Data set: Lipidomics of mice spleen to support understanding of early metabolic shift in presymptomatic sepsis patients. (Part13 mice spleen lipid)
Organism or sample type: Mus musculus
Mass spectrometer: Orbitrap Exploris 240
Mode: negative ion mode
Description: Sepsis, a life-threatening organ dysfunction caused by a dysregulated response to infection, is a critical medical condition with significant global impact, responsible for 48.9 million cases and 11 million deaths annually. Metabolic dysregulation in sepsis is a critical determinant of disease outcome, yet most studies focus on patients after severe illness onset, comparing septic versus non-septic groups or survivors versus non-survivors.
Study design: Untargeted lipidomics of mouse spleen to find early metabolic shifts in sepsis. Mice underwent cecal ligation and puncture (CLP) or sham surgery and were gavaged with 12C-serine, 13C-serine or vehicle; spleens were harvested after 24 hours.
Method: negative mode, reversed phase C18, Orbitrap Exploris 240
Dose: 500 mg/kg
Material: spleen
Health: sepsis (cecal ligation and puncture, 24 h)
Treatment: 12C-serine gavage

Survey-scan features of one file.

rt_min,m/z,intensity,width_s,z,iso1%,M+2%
0.54,219.845,1.3e6,8,-,-,-
0.54,221.842,8.0e5,13,-,-,-
0.55,201.802,2.1e6,3,-,-,-
0.55,207.837,1.8e6,3,-,-,-
0.55,205.840,1.6e6,3,-,-,-
0.55,257.819,6.6e5,3,-,-,-
0.55,255.822,6.0e5,3,-,-,-
0.55,209.834,5.2e5,3,-,-,-
0.56,241.824,2.1e6,2,-,-,-
0.56,228.846,9.0e5,3,-,-,-
0.56,242.898,7.8e5,3,-,-,-
0.56,230.843,6.4e5,3,-,-,-
0.56,244.895,5.2e5,3,-,-,-
0.56,341.109,5.0e5,3,1,15,-
0.56,387.114,3.0e5,3,-,-,-
0.61,221.025,3.2e5,10,-,-,-
0.62,282.989,8.9e5,6,1,10,-
0.63,291.885,5.8e5,6,1,15,74
0.63,301.914,4.1e5,5,1,14,48
0.63,242.943,4.1e5,21,-,-,-
0.63,451.016,3.6e5,3,1,29,-
0.63,300.999,3.4e5,5,-,-,-
0.63,230.958,2.7e5,6,-,-,-
0.64,329.927,2.1e6,5,1,18,44
0.64,375.932,1.5e6,5,1,19,42
0.64,224.027,1.0e6,4,1,11,-
0.64,339.955,8.9e5,5,1,19,12
0.64,479.030,6.4e5,3,1,34,19
0.64,461.977,4.6e5,4,1,35,23
0.64,387.000,4.2e5,5,1,30,-
0.64,403.031,4.0e5,4,1,31,20
0.64,431.985,3.6e5,5,-,-,-
0.64,342.992,3.6e5,5,1,36,-
0.64,507.983,3.4e5,3,1,41,-
0.64,421.956,3.4e5,4,1,35,42
0.65,299.934,1.9e6,5,-,-,-
0.65,535.996,1.7e6,5,1,44,25
0.65,384.000,1.2e6,5,1,25,17
0.65,459.998,1.1e6,5,1,37,18
0.65,225.008,9.0e5,4,-,-,-
0.65,365.903,8.6e5,6,1,27,78
0.65,225.025,8.3e5,4,-,-,-
0.65,282.010,6.5e5,5,-,-,-
0.65,241.039,6.3e5,4,-,-,-
0.65,219.060,6.3e5,5,1,13,-
0.65,385.961,5.9e5,5,1,35,17
0.65,283.006,5.9e5,5,-,-,-
0.65,228.960,4.6e5,6,-,-,-
0.65,497.954,4.1e5,4,1,35,59
0.65,355.046,3.1e5,4,-,-,-
0.65,247.963,2.6e5,5,-,-,-
0.66,309.963,1.1e6,5,1,14,11
0.66,319.080,9.5e5,5,1,14,-
0.66,507.043,2.6e5,5,1,37,-
0.68,289.906,7.9e5,6,1,15,65
0.68,301.931,7.2e5,6,1,11,-
0.69,327.976,3.3e5,5,-,-,-
0.70,610.015,5.4e5,5,1,59,27
0.70,490.993,4.3e5,5,1,32,-
0.71,439.922,5.8e5,5,-,-,-
0.71,210.950,5.7e5,12,-,-,-
0.71,256.955,4.9e5,13,-,-,-
0.71,401.950,3.7e5,3,1,29,-
0.71,461.019,2.8e5,5,-,-,-
0.72,684.034,1.1e6,3,1,49,-
0.72,441.919,4.4e5,5,-,-,-
0.72,407.939,3.6e5,3,-,-,-
0.72,479.944,3.2e5,5,-,-,-
0.73,300.963,1.9e6,5,1,11,77
0.73,323.969,9.5e5,5,1,11,43
0.73,433.006,8.4e5,3,1,31,23
0.73,341.053,2.8e5,5,-,-,-
0.73,451.930,2.8e5,4,-,-,-
0.74,299.043,2.7e6,3,1,17,5
0.74,317.037,1.9e6,3,1,25,-
0.74,209.155,1.4e6,3,-,-,-
0.74,253.144,1.3e6,3,-,-,-
0.74,420.250,1.0e6,3,1,26,-
0.74,374.245,1.0e6,3,1,27,-
0.74,569.209,9.3e5,2,1,44,-
0.74,353.013,4.9e5,3,-,-,-
0.74,269.131,4.7e5,3,-,-,-
0.74,363.042,4.4e5,3,-,-,-
0.74,267.002,4.3e5,5,-,-,-
0.74,304.958,4.1e5,5,-,-,-
0.74,488.237,3.2e5,3,-,-,-
0.74,372.901,3.0e5,12,-,-,-
0.75,315.058,2.5e6,4,1,16,10
0.75,538.061,1.3e6,3,1,28,57
0.75,339.074,1.2e6,3,-,-,-
0.75,574.038,1.1e6,5,1,33,98
0.75,325.184,8.8e5,4,1,29,-
0.75,311.169,8.8e5,4,-,-,-
0.75,351.034,7.7e5,5,1,33,57
0.75,421.226,6.9e5,3,-,-,-
0.75,529.166,5.6e5,3,1,35,-
0.75,335.117,5.2e5,3,-,-,-
0.75,339.200,5.1e5,4,-,-,-
0.75,661.250,4.9e5,3,-,-,-
0.75,351.074,4.3e5,2,-,-,-
0.75,361.063,4.0e5,3,-,-,-
0.75,493.242,3.6e5,7,-,-,-
0.75,404.150,3.4e5,3,-,-,-
0.75,578.032,3.3e5,3,-,-,-
0.75,277.184,3.3e5,4,-,-,-
0.75,548.090,3.1e5,3,-,-,-
0.75,203.074,2.8e5,5,-,-,-
0.76,226.006,2.8e6,4,1,11,7
0.76,227.004,2.4e6,4,-,-,-
0.76,224.027,1.8e6,5,1,10,7
0.76,375.024,9.3e5,5,1,31,17
0.76,433.964,8.9e5,5,1,25,20
0.76,240.059,6.8e5,3,-,-,-
0.76,241.056,5.1e5,4,-,-,-
0.76,447.063,4.9e5,4,-,-,-
0.76,429.050,3.3e5,6,-,-,-
0.76,487.112,3.2e5,3,-,-,-
0.76,282.995,2.7e5,3,-,-,-
0.77,265.148,1.8e6,3,-,-,-
0.77,503.085,1.1e6,4,1,44,-
0.77,321.982,8.9e5,5,1,34,-
0.77,459.980,8.0e5,3,1,30,-
0.77,530.042,5.5e5,5,1,46,-
0.77,338.984,3.5e5,5,-,-,-
0.77,261.115,3.4e5,5,-,-,-
0.77,339.056,3.0e5,5,1,30,-
0.77,502.859,2.6e5,18,-,-,-
0.78,301.006,1.6e6,3,1,18,14
0.78,608.036,1.4e6,3,1,63,36
0.78,373.045,1.4e6,5,1,39,23
0.78,449.951,9.3e5,5,1,41,66
0.78,381.987,6.5e5,6,1,18,-
0.78,405.011,6.3e5,5,1,22,-
0.78,427.032,5.9e5,2,-,-,-
0.78,371.958,5.6e5,3,-,-,-
0.78,327.034,4.9e5,5,-,-,-
0.78,328.956,3.0e5,5,-,-,-
0.78,329.030,2.9e5,5,-,-,-
0.78,365.090,2.9e5,6,-,-,-
0.79,505.048,1.2e6,3,1,32,-
0.79,461.019,8.8e5,3,1,26,-
0.79,423.936,7.6e5,5,1,33,50
0.79,479.943,4.9e5,3,-,-,-
0.79,399.035,4.0e5,5,-,-,-
0.79,396.959,3.9e5,3,-,-,-
0.79,441.919,3.8e5,3,-,-,-
0.79,377.947,3.1e5,5,1,36,-
0.79,507.026,2.8e5,5,-,-,-
0.81,363.924,2.1e6,6,1,21,70
0.81,549.090,1.3e6,3,1,42,30
0.81,568.014,1.2e6,4,1,54,54
0.81,444.988,5.5e5,4,-,-,-
0.81,367.918,3.7e5,6,-,-,-
0.82,463.911,3.3e5,3,-,-,-
0.83,373.039,2.4e6,4,-,-,-
0.83,285.065,1.6e6,3,1,14,12
0.83,818.110,1.5e6,3,1,57,42
0.83,429.987,1.2e6,4,1,26,12
0.83,603.991,9.8e5,3,1,47,92
0.83,283.066,9.6e5,3,-,-,-
0.83,451.016,9.4e5,4,1,22,-
0.83,399.901,8.8e5,4,1,22,94
0.83,415.086,7.7e5,3,1,17,-
0.83,565.012,5.7e5,5,-,-,-
0.83,622.052,5.6e5,3,1,36,-
0.83,612.024,5.5e5,3,1,50,-
0.83,469.941,4.2e5,4,1,24,55
0.83,367.987,4.0e5,4,-,-,-
0.83,566.014,3.5e5,3,1,49,-
0.83,674.031,3.0e5,3,-,-,-
0.83,459.912,2.8e5,3,1,41,-
0.83,407.933,2.7e5,4,-,-,-
0.84,487.993,2.7e6,6,1,39,21
0.84,409.930,2.5e6,5,1,22,71
0.84,419.958,2.4e6,4,1,25,41
0.84,682.054,1.3e6,4,1,46,35
0.84,413.924,4.6e5,4,1,28,-
0.84,401.993,4.6e5,4,1,30,-
0.84,607.986,4.3e5,3,-,-,-
0.84,391.963,3.9e5,4,-,-,-
0.84,417.046,3.7e5,4,-,-,-
0.84,375.035,3.3e5,4,-,-,-
0.84,461.909,3.1e5,4,-,-,-
0.84,403.895,2.9e5,4,-,-,-
0.84,434.011,2.6e5,4,-,-,-
0.85,479.961,1.7e6,6,1,33,13
0.85,414.995,8.7e5,3,1,23,-
0.85,540.115,8.1e5,3,-,-,-
0.85,530.086,7.7e5,3,-,-,-
0.85,511.162,7.5e5,3,1,42,-
0.85,336.025,4.9e5,3,-,-,-
0.85,532.083,4.5e5,3,-,-,-
0.85,309.174,3.8e5,5,-,-,-
0.85,627.981,2.6e5,3,-,-,-
0.86,317.101,1.3e6,3,-,-,-
0.86,325.996,5.6e5,3,-,-,-
0.86,327.993,4.3e5,3,-,-,-
0.86,495.048,3.8e5,3,-,-,-
0.87,650.067,2.7e5,3,-,-,-
0.88,313.078,2.3e6,4,1,23,17
